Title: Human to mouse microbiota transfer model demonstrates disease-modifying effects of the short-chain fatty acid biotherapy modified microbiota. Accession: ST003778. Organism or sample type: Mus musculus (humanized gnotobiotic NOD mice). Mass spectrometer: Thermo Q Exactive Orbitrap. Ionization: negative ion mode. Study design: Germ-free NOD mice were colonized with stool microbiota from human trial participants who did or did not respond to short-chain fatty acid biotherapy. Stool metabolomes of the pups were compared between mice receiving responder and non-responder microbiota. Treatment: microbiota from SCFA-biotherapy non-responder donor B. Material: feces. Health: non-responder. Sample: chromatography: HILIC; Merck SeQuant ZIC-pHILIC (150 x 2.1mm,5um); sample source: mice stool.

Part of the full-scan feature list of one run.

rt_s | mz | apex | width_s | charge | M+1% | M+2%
217 | 309.207 | 7.3e6 | 25 | - | - | -
219 | 311.222 | 1.4e7 | 70 | - | - | -
219 | 397.186 | 3.8e6 | 7 | - | - | -
219 | 314.241 | 1.5e7 | 19 | - | - | -
219 | 271.228 | 1.5e7 | 20 | - | - | -
219 | 199.170 | 1.4e7 | 15 | - | - | -
219 | 488.275 | 1.0e7 | 17 | - | - | -
219 | 226.112 | 6.5e6 | 15 | - | - | -
219 | 162.023 | 6.3e6 | 16 | - | - | -
220 | 380.153 | 8.3e6 | 15 | - | - | -
220 | 382.168 | 5.2e6 | 12 | - | - | -
221 | 331.264 | 4.9e6 | 16 | - | - | -
222 | 313.238 | 6.4e7 | 15 | - | - | -
222 | 353.269 | 1.4e7 | 80 | - | - | -
222 | 369.264 | 5.7e6 | 54 | - | - | -
222 | 311.186 | 5.4e6 | 9 | - | - | -
222 | 599.319 | 5.0e6 | 43 | - | - | -
222 | 569.312 | 3.6e6 | 9 | - | - | -
222 | 270.251 | 3.3e6 | 12 | - | - | -
223 | 281.632 | 1.3e7 | 24 | - | - | -
223 | 267.133 | 7.7e6 | 17 | - | - | -
223 | 315.254 | 7.5e6 | 16 | - | - | -
223 | 489.278 | 4.9e6 | 8 | - | - | -
223 | 563.267 | 4.6e6 | 19 | - | - | -
223 | 536.475 | 3.3e6 | 13 | - | - | -
224 | 323.124 | 1.6e7 | 30 | 2 | 37 | -
224 | 281.280 | 9.5e6 | 31 | - | - | -
224 | 171.139 | 5.8e6 | 11 | - | - | -
224 | 249.149 | 4.6e6 | 13 | - | - | -
225 | 279.258 | 1.0e7 | 19 | - | - | -
225 | 281.273 | 5.5e6 | 5 | - | - | -
225 | 251.202 | 4.1e6 | 24 | - | - | -
227 | 281.130 | 3.9e7 | 22 | - | - | -
227 | 255.133 | 4.2e6 | 15 | - | - | -
227 | 235.170 | 3.6e6 | 5 | - | - | -
227 | 481.298 | 3.4e6 | 11 | - | - | -
228 | 486.330 | 1.2e7 | 52 | - | - | -
228 | 571.288 | 5.5e6 | 39 | - | - | -
228 | 532.302 | 5.3e6 | 25 | - | - | -
228 | 496.268 | 5.0e6 | 33 | - | - | -
228 | 631.492 | 3.2e6 | 12 | - | - | -
229 | 211.134 | 5.9e6 | 29 | - | - | -
229 | 483.310 | 5.9e6 | 42 | - | - | -
229 | 355.285 | 5.8e6 | 39 | - | - | -
229 | 324.217 | 4.7e6 | 20 | - | - | -
231 | 157.123 | 1.8e7 | 12 | 1 | 16 | -
231 | 305.175 | 5.1e6 | 15 | - | - | -
231 | 354.272 | 3.7e6 | 44 | - | - | -
232 | 394.132 | 3.3e6 | 23 | - | - | -
233 | 267.634 | 3.5e6 | 14 | - | - | -
234 | 485.327 | 2.9e7 | 58 | - | - | -
235 | 531.299 | 1.6e7 | 22 | - | - | -
235 | 283.639 | 5.6e6 | 17 | - | - | -
235 | 455.320 | 3.2e6 | 16 | - | - | -
236 | 359.189 | 3.6e6 | 27 | - | - | -
237 | 247.162 | 4.0e6 | 27 | - | - | -
237 | 445.331 | 3.3e6 | 22 | - | - | -
237 | 412.179 | 6.4e6 | 20 | - | - | -
237 | 509.287 | 4.0e6 | 13 | - | - | -
237 | 322.243 | 3.6e6 | 16 | - | - | -
238 | 565.283 | 2.7e7 | 49 | - | - | -
238 | 482.251 | 7.8e6 | 47 | - | - | -
238 | 179.091 | 4.5e6 | 14 | - | - | -
239 | 389.270 | 1.1e7 | 47 | - | - | -
239 | 287.222 | 6.1e6 | 15 | - | - | -
239 | 498.289 | 5.2e6 | 47 | - | - | -
241 | 297.113 | 5.5e6 | 24 | - | - | -
241 | 373.259 | 3.3e6 | 19 | - | - | -
242 | 566.286 | 1.1e7 | 42 | - | - | -
242 | 226.112 | 4.0e6 | 23 | - | - | -
242 | 187.097 | 3.1e6 | 7 | - | - | -
243 | 282.138 | 2.2e8 | 52 | 2 | 35 | -
243 | 279.182 | 1.2e7 | 22 | - | - | -
243 | 580.326 | 4.6e6 | 36 | - | - | -
243 | 265.217 | 4.2e6 | 28 | - | - | -
243 | 281.290 | 3.9e6 | 9 | - | - | -
243 | 399.275 | 3.7e6 | 14 | - | - | -
243 | 337.311 | 3.3e6 | 10 | - | - | -
243 | 459.777 | 3.3e6 | 9 | - | - | -
243 | 410.164 | 3.1e6 | 7 | - | - | -
244 | 349.002 | 5.3e6 | 50 | - | - | -
245 | 329.231 | 1.7e7 | 24 | 1 | 19 | -
245 | 390.273 | 4.1e6 | 16 | - | - | -
246 | 155.108 | 8.5e6 | 16 | - | - | -
246 | 281.216 | 7.3e6 | 14 | - | - | -
246 | 143.107 | 3.2e6 | 42 | - | - | -
247 | 279.173 | 7.4e6 | 15 | - | - | -
247 | 281.189 | 3.9e6 | 9 | - | - | -
247 | 480.309 | 3.9e6 | 33 | - | - | -
248 | 279.283 | 1.2e7 | 14 | - | - | -
248 | 322.116 | 7.0e6 | 19 | - | - | -
248 | 556.324 | 6.2e6 | 39 | - | - | -
248 | 476.277 | 3.2e6 | 23 | - | - | -
249 | 375.184 | 8.4e6 | 39 | - | - | -
249 | 331.248 | 7.2e6 | 14 | - | - | -
249 | 403.270 | 4.9e6 | 42 | - | - | -
250 | 439.265 | 6.0e6 | 40 | - | - | -
251 | 323.626 | 4.0e6 | 23 | - | - | -
251 | 628.325 | 3.1e6 | 7 | - | - | -
252 | 293.176 | 3.6e6 | 42 | - | - | -
253 | 291.137 | 6.6e6 | 14 | - | - | -
254 | 339.155 | 9.6e6 | 35 | - | - | -
254 | 373.259 | 3.9e6 | 11 | - | - | -
255 | 281.216 | 5.0e6 | 6 | - | - | -
256 | 452.278 | 2.3e7 | 47 | - | - | -
256 | 456.356 | 7.8e6 | 56 | - | - | -
256 | 649.345 | 9.8e6 | 33 | 1 | 41 | -
257 | 391.285 | 7.0e7 | 48 | 1 | 28 | -
257 | 279.292 | 4.2e6 | 10 | - | - | -
258 | 315.254 | 3.9e6 | 8 | - | - | -
259 | 516.285 | 3.8e6 | 31 | - | - | -
260 | 438.262 | 2.5e7 | 42 | - | - | -
260 | 453.282 | 5.3e6 | 41 | - | - | -
260 | 394.132 | 3.2e6 | 25 | - | - | -
260 | 456.260 | 3.1e6 | 11 | - | - | -
261 | 471.347 | 1.4e7 | 40 | - | - | -
261 | 268.140 | 4.3e6 | 39 | - | - | -
261 | 333.007 | 3.1e6 | 5 | - | - | -
262 | 455.352 | 1.8e7 | 57 | - | - | -
262 | 289.128 | 1.2e7 | 42 | - | - | -
263 | 457.368 | 1.6e7 | 48 | - | - | -
263 | 263.130 | 3.1e6 | 36 | - | - | -
264 | 424.246 | 8.1e6 | 30 | - | - | -
265 | 515.286 | 1.3e7 | 43 | - | - | -
265 | 499.307 | 1.2e7 | 30 | - | - | -
265 | 281.281 | 5.3e6 | 23 | - | - | -
265 | 569.310 | 3.4e6 | 14 | - | - | -
265 | 472.351 | 4.8e6 | 50 | - | - | -
267 | 243.171 | 1.1e7 | 14 | - | - | -
267 | 295.155 | 1.0e7 | 24 | 2 | 33 | -
268 | 290.637 | 1.7e7 | 52 | - | - | -
268 | 257.082 | 1.5e7 | 29 | - | - | -
268 | 279.182 | 5.1e6 | 10 | - | - | -
269 | 473.362 | 1.3e7 | 39 | - | - | -
269 | 281.216 | 4.3e6 | 6 | - | - | -
270 | 489.356 | 6.0e6 | 30 | - | - | -
270 | 458.371 | 5.6e6 | 49 | - | - | -
271 | 503.337 | 9.6e6 | 29 | - | - | -
271 | 331.248 | 5.3e6 | 18 | - | - | -
271 | 581.278 | 5.1e6 | 56 | - | - | -
271 | 393.227 | 3.9e6 | 33 | - | - | -
272 | 487.342 | 2.0e7 | 39 | 1 | 36 | -
272 | 187.088 | 8.2e6 | 17 | - | - | -
272 | 474.366 | 5.1e6 | 34 | - | - | -
272 | 519.329 | 4.7e6 | 17 | - | - | -
272 | 289.630 | 4.6e6 | 19 | - | - | -
272 | 186.080 | 3.8e6 | 19 | - | - | -
274 | 268.642 | 3.7e6 | 7 | - | - | -
274 | 314.209 | 3.1e6 | 14 | - | - | -
275 | 290.136 | 4.6e7 | 52 | - | - | -
275 | 514.283 | 3.7e7 | 45 | - | - | -
275 | 249.651 | 1.2e7 | 24 | - | - | -
275 | 251.056 | 4.2e6 | 9 | - | - | -
275 | 405.264 | 1.7e7 | 30 | - | - | -
275 | 203.083 | 3.3e6 | 24 | - | - | -
275 | 182.046 | 3.2e6 | 8 | - | - | -
276 | 203.129 | 3.1e6 | 9 | - | - | -
277 | 393.291 | 3.3e6 | 34 | - | - | -
277 | 183.102 | 3.2e6 | 11 | - | - | -
277 | 504.340 | 3.1e6 | 31 | - | - | -
277 | 225.113 | 3.1e6 | 10 | - | - | -
278 | 249.149 | 3.1e7 | 29 | - | - | -
278 | 229.155 | 7.4e6 | 8 | - | - | -
278 | 406.267 | 4.7e6 | 29 | - | - | -
278 | 500.310 | 4.6e6 | 32 | - | - | -
278 | 330.203 | 3.8e6 | 11 | - | - | -
278 | 112.985 | 3.6e6 | 5 | - | - | -
279 | 256.064 | 4.2e6 | 5 | - | - | -
280 | 407.280 | 2.6e8 | 11 | 1 | 28 | 5
280 | 235.117 | 6.9e6 | 7 | 2 | 25 | -
280 | 128.035 | 5.1e6 | 5 | - | - | -
280 | 619.296 | 4.8e6 | 19 | - | - | -
280 | 227.129 | 4.6e6 | 5 | - | - | -
280 | 295.130 | 4.1e6 | 6 | - | - | -
281 | 283.146 | 1.9e8 | 13 | 2 | 33 | -
281 | 250.157 | 3.3e7 | 7 | 2 | 35 | -
281 | 343.212 | 2.9e7 | 5 | 1 | 24 | -
281 | 567.299 | 2.9e7 | 26 | 1 | 39 | -
281 | 637.308 | 2.1e7 | 5 | 1 | 36 | 9
281 | 196.094 | 2.0e7 | 7 | 2 | 26 | -
281 | 257.147 | 1.9e7 | 6 | 2 | 32 | -
281 | 501.321 | 1.7e7 | 14 | 1 | 37 | -
281 | 345.228 | 1.5e7 | 7 | 1 | 19 | -
281 | 291.144 | 1.4e7 | 11 | 2 | 27 | -
281 | 393.195 | 1.4e7 | 7 | 1 | 24 | -
281 | 458.276 | 1.3e7 | 5 | - | - | -
281 | 305.125 | 1.1e7 | 8 | 2 | 34 | -
281 | 241.115 | 7.7e6 | 5 | - | - | -
281 | 491.286 | 7.6e6 | 7 | 1 | 38 | -
281 | 195.091 | 7.3e6 | 4 | - | - | -
281 | 273.171 | 7.2e6 | 7 | - | - | -
281 | 409.191 | 7.2e6 | 5 | 1 | 38 | -
281 | 327.217 | 7.1e6 | 7 | 1 | 25 | -
281 | 210.126 | 7.0e6 | 5 | - | - | -
281 | 273.135 | 6.6e6 | 5 | - | - | -
281 | 423.275 | 6.4e6 | 8 | 1 | 41 | -
281 | 409.222 | 6.2e6 | 22 | - | - | -
281 | 653.339 | 4.8e6 | 5 | - | - | -
281 | 214.610 | 4.7e6 | 7 | - | - | -
281 | 427.234 | 4.5e6 | 5 | - | - | -
281 | 349.141 | 4.5e6 | 6 | - | - | -
281 | 228.634 | 4.3e6 | 5 | - | - | -
281 | 359.207 | 4.3e6 | 6 | - | - | -
281 | 402.195 | 4.2e6 | 7 | - | - | -
281 | 411.238 | 4.0e6 | 12 | - | - | -
281 | 391.180 | 4.0e6 | 7 | - | - | -
281 | 377.197 | 3.9e6 | 9 | - | - | -
281 | 341.196 | 3.4e6 | 7 | - | - | -
281 | 400.178 | 3.4e6 | 5 | - | - | -
281 | 432.242 | 3.3e6 | 5 | - | - | -
281 | 583.290 | 3.2e6 | 15 | - | - | -
281 | 347.244 | 3.2e6 | 4 | - | - | -
282 | 172.111 | 8.8e6 | 5 | 2 | 24 | -
282 | 242.107 | 8.6e6 | 8 | 2 | 47 | -
282 | 204.091 | 8.3e6 | 5 | 2 | 30 | -
282 | 234.109 | 7.5e6 | 6 | 2 | 24 | -
282 | 298.132 | 6.3e6 | 6 | 2 | 35 | -
282 | 421.259 | 4.5e6 | 5 | - | - | -
282 | 547.277 | 4.1e6 | 8 | - | - | -
282 | 194.078 | 3.6e6 | 6 | - | - | -
282 | 215.617 | 3.4e6 | 5 | - | - | -
282 | 466.292 | 3.2e6 | 5 | - | - | -
282 | 297.170 | 3.2e6 | 6 | - | - | -
283 | 389.164 | 3.1e6 | 8 | - | - | -
293 | 277.156 | 3.5e6 | 11 | - | - | -
294 | 253.108 | 1.5e7 | 14 | 1 | 15 | -
296 | 407.280 | 3.1e8 | 9 | 1 | 27 | 5
296 | 250.157 | 2.6e7 | 8 | 2 | 36 | -
296 | 243.171 | 9.2e6 | 10 | 1 | 13 | -
296 | 458.276 | 6.8e6 | 6 | 1 | 21 | -
296 | 653.339 | 3.9e6 | 6 | - | - | -
297 | 343.212 | 2.9e7 | 5 | 1 | 27 | -
297 | 171.103 | 2.1e7 | 6 | - | - | -
297 | 637.309 | 2.0e7 | 7 | 1 | 40 | -
297 | 345.228 | 2.0e7 | 5 | 1 | 21 | -
297 | 239.129 | 1.0e7 | 9 | 1 | 12 | -
297 | 238.108 | 9.2e6 | 12 | 1 | 11 | -
297 | 255.124 | 8.5e6 | 9 | 1 | 14 | -
297 | 305.125 | 7.9e6 | 9 | 2 | 35 | -
297 | 248.093 | 6.2e6 | 14 | 1 | 27 | -
297 | 330.203 | 5.7e6 | 6 | 1 | 14 | -
297 | 211.134 | 4.5e6 | 7 | - | - | -
297 | 423.177 | 4.2e6 | 11 | 1 | 32 | -
297 | 210.126 | 3.8e6 | 8 | - | - | -
297 | 383.208 | 3.5e6 | 5 | - | - | -
297 | 237.113 | 3.3e6 | 7 | - | - | -
297 | 228.634 | 3.3e6 | 5 | - | - | -
298 | 258.155 | 2.9e7 | 8 | 2 | 34 | -
298 | 242.107 | 1.3e7 | 7 | 2 | 30 | -
298 | 229.155 | 1.0e7 | 8 | 1 | 11 | -
298 | 172.111 | 1.0e7 | 5 | 2 | 29 | -
298 | 517.317 | 1.0e7 | 9 | 1 | 38 | -
298 | 423.275 | 9.6e6 | 8 | 1 | 32 | -
298 | 295.130 | 8.7e6 | 10 | 1 | 20 | -
298 | 273.171 | 8.2e6 | 5 | 1 | 12 | -
298 | 359.207 | 7.6e6 | 6 | 1 | 22 | -
298 | 203.129 | 7.3e6 | 6 | - | - | -
298 | 227.129 | 6.9e6 | 14 | 1 | 16 | -
298 | 343.177 | 6.6e6 | 6 | 1 | 29 | -
298 | 349.140 | 6.5e6 | 7 | 1 | 16 | -
298 | 503.251 | 5.6e6 | 7 | 1 | 32 | -
298 | 194.078 | 5.6e6 | 6 | - | - | -
298 | 427.234 | 4.9e6 | 6 | - | - | -
298 | 225.113 | 4.4e6 | 7 | - | - | -
298 | 273.135 | 4.3e6 | 6 | 2 | 37 | -
298 | 485.218 | 4.2e6 | 6 | 1 | 30 | -
298 | 377.197 | 4.2e6 | 8 | - | - | -
298 | 421.259 | 4.1e6 | 9 | - | - | -
298 | 554.283 | 4.0e6 | 5 | - | - | -
298 | 263.140 | 3.7e6 | 8 | - | - | -
298 | 301.202 | 3.6e6 | 5 | - | - | -
298 | 547.278 | 3.5e6 | 6 | - | - | -
298 | 195.085 | 3.4e6 | 5 | 2 | 28 | -
298 | 317.197 | 3.4e6 | 7 | - | - | -
298 | 300.193 | 3.4e6 | 8 | - | - | -
298 | 540.255 | 3.1e6 | 6 | - | - | -
299 | 243.115 | 2.5e7 | 12 | 2 | 28 | -
299 | 389.193 | 5.7e6 | 9 | 1 | 27 | -
299 | 404.194 | 4.2e6 | 6 | 2 | 48 | -
299 | 319.074 | 3.6e6 | 9 | - | - | -
299 | 357.214 | 3.1e6 | 8 | - | - | -
300 | 361.223 | 6.9e6 | 8 | 1 | 26 | -
300 | 371.218 | 3.4e6 | 6 | - | - | -
302 | 487.236 | 7.8e6 | 20 | 1 | 26 | -
306 | 347.136 | 5.4e6 | 16 | 1 | 17 | -
306 | 256.065 | 3.8e6 | 31 | - | - | -
311 | 285.170 | 1.0e7 | 25 | - | - | -
315 | 251.056 | 7.7e6 | 33 | - | - | -
318 | 182.046 | 6.5e6 | 25 | 1 | 11 | -
322 | 287.186 | 3.2e6 | 35 | 1 | 19 | -
348 | 182.046 | 8.1e6 | 10 | 1 | 11 | -
351 | 112.985 | 8.9e6 | 15 | - | - | -
354 | 323.077 | 5.6e6 | 65 | - | - | -
355 | 165.055 | 4.8e6 | 20 | 1 | 6 | -
356 | 269.046 | 3.5e6 | 67 | - | - | -
357 | 253.050 | 5.2e7 | 72 | 1 | 16 | -
358 | 269.066 | 3.0e7 | 68 | 1 | 14 | 2
358 | 264.087 | 6.8e6 | 33 | - | - | -
361 | 101.061 | 6.4e6 | 82 | 1 | 6 | -
384 | 282.138 | 6.4e6 | 37 | 2 | 34 | -
443 | 106.041 | 1.1e7 | 4 | - | - | -
450 | 114.936 | 4.8e6 | 12 | - | - | -
451 | 305.124 | 5.0e7 | 13 | 2 | 33 | -
451 | 306.124 | 5.6e6 | 13 | 2 | 30 | -
453 | 179.035 | 6.9e6 | 10 | - | - | -
453 | 281.130 | 3.4e6 | 15 | 2 | 34 | -
454 | 739.496 | 3.6e6 | 8 | 1 | 37 | -
455 | 225.161 | 9.9e6 | 6 | 1 | 11 | -
455 | 451.328 | 8.7e6 | 8 | 1 | 26 | -
455 | 513.328 | 7.5e6 | 7 | 1 | 36 | -
455 | 487.342 | 5.5e6 | 8 | 1 | 33 | -
455 | 677.496 | 4.0e6 | 7 | - | - | -
455 | 237.124 | 3.7e6 | 10 | - | - | -
455 | 87.045 | 3.6e6 | 8 | - | - | -
455 | 171.102 | 3.4e6 | 14 | - | - | -
456 | 232.028 | 2.3e8 | 7 | 1 | 8 | 4
456 | 117.056 | 3.4e7 | 7 | - | - | -
456 | 121.029 | 3.0e7 | 8 | 1 | 8 | -
456 | 250.157 | 1.8e7 | 11 | 2 | 33 | -
456 | 319.074 | 1.6e7 | 9 | 2 | 35 | -
456 | 393.082 | 1.4e7 | 8 | 1 | 23 | -
456 | 265.092 | 5.3e6 | 8 | - | - | -
456 | 282.061 | 4.7e6 | 9 | - | - | -
456 | 103.040 | 4.6e6 | 6 | - | - | -
456 | 161.082 | 3.3e6 | 14 | - | - | -
456 | 188.035 | 3.3e6 | 8 | - | - | -
457 | 253.050 | 1.7e8 | 6 | 1 | 15 | 1
457 | 315.124 | 4.1e7 | 8 | - | - | -
457 | 273.076 | 4.0e7 | 7 | 1 | 17 | -
457 | 258.155 | 3.3e7 | 8 | 2 | 36 | -
457 | 329.103 | 2.5e7 | 5 | 1 | 21 | 5
457 | 288.088 | 1.9e7 | 7 | 1 | 21 | -
457 | 231.135 | 8.8e6 | 13 | - | - | -
457 | 304.069 | 8.4e6 | 11 | 2 | 39 | -
457 | 176.039 | 7.9e6 | 11 | - | - | -
457 | 199.061 | 6.9e6 | 11 | - | - | -
457 | 256.119 | 6.7e6 | 9 | - | - | -
457 | 318.066 | 6.0e6 | 8 | - | - | -
457 | 334.093 | 5.0e6 | 5 | - | - | -
457 | 124.040 | 3.9e6 | 12 | - | - | -
457 | 166.051 | 3.8e6 | 10 | - | - | -
457 | 341.087 | 3.7e6 | 13 | - | - | -
457 | 394.114 | 3.2e6 | 8 | - | - | -
457 | 198.077 | 3.2e6 | 9 | - | - | -
458 | 269.066 | 3.0e8 | 5 | 1 | 14 | -
458 | 239.056 | 5.0e7 | 5 | 1 | 10 | -
458 | 303.123 | 3.3e7 | 5 | - | - | -
458 | 391.285 | 3.1e7 | 5 | 1 | 30 | 7
458 | 251.056 | 2.9e7 | 5 | 1 | 12 | -
458 | 125.035 | 2.3e7 | 5 | - | - | -
458 | 415.187 | 2.0e7 | 5 | 1 | 24 | -
458 | 438.262 | 1.9e7 | 5 | 1 | 27 | -
458 | 514.283 | 1.7e7 | 5 | 1 | 24 | -
458 | 452.278 | 1.5e7 | 5 | 1 | 26 | -
458 | 395.098 | 1.3e7 | 6 | 1 | 22 | -
458 | 517.316 | 9.7e6 | 7 | 1 | 34 | 28
458 | 310.092 | 9.6e6 | 5 | - | - | -
458 | 221.045 | 9.2e6 | 5 | - | - | -
458 | 301.122 | 7.9e6 | 5 | - | - | -
458 | 268.082 | 7.8e6 | 5 | - | - | -
458 | 195.066 | 6.7e6 | 9 | - | - | -
458 | 325.093 | 6.6e6 | 8 | - | - | -
458 | 565.283 | 6.5e6 | 5 | - | - | -
458 | 424.246 | 6.3e6 | 5 | - | - | -
458 | 405.264 | 6.2e6 | 6 | - | - | -
458 | 324.108 | 6.1e6 | 7 | - | - | -
458 | 378.119 | 6.0e6 | 7 | - | - | -
458 | 125.024 | 6.0e6 | 7 | - | - | -
458 | 323.124 | 5.6e6 | 5 | - | - | -
458 | 151.058 | 5.5e6 | 4 | - | - | -
458 | 223.061 | 5.2e6 | 8 | - | - | -
458 | 229.155 | 5.2e6 | 5 | - | - | -
458 | 151.040 | 5.1e6 | 9 | - | - | -
458 | 359.112 | 4.8e6 | 10 | 1 | 30 | -
458 | 485.220 | 4.8e6 | 7 | - | - | -
458 | 342.265 | 4.7e6 | 5 | - | - | -
458 | 225.077 | 4.3e6 | 8 | - | - | -
458 | 317.139 | 4.3e6 | 7 | - | - | -
458 | 301.107 | 4.0e6 | 6 | - | - | -
458 | 127.040 | 3.7e6 | 7 | - | - | -
458 | 377.087 | 3.7e6 | 6 | - | - | -
458 | 209.045 | 3.7e6 | 6 | - | - | -
458 | 503.337 | 3.5e6 | 11 | - | - | -
458 | 329.233 | 3.4e6 | 6 | - | - | -
458 | 312.107 | 3.4e6 | 8 | - | - | -
458 | 311.077 | 3.3e6 | 9 | - | - | -
458 | 336.108 | 3.1e6 | 8 | - | - | -
458 | 407.280 | 1.9e8 | 5 | 1 | 27 | 4
458 | 283.146 | 7.3e7 | 5 | 2 | 37 | -
458 | 282.138 | 7.2e7 | 5 | 2 | 36 | -
458 | 201.124 | 2.7e7 | 8 | 1 | 14 | -
458 | 101.061 | 2.7e7 | 8 | - | - | -
458 | 158.082 | 2.3e7 | 5 | - | - | -
458 | 290.136 | 2.1e7 | 4 | 2 | 39 | -
458 | 121.041 | 2.1e7 | 5 | - | - | -
458 | 307.071 | 1.2e7 | 7 | 1 | 31 | -
458 | 637.308 | 1.2e7 | 6 | 1 | 37 | -
458 | 567.299 | 1.1e7 | 5 | 1 | 27 | -
458 | 343.213 | 1.1e7 | 4 | - | - | -
458 | 423.275 | 1.0e7 | 7 | 1 | 24 | -
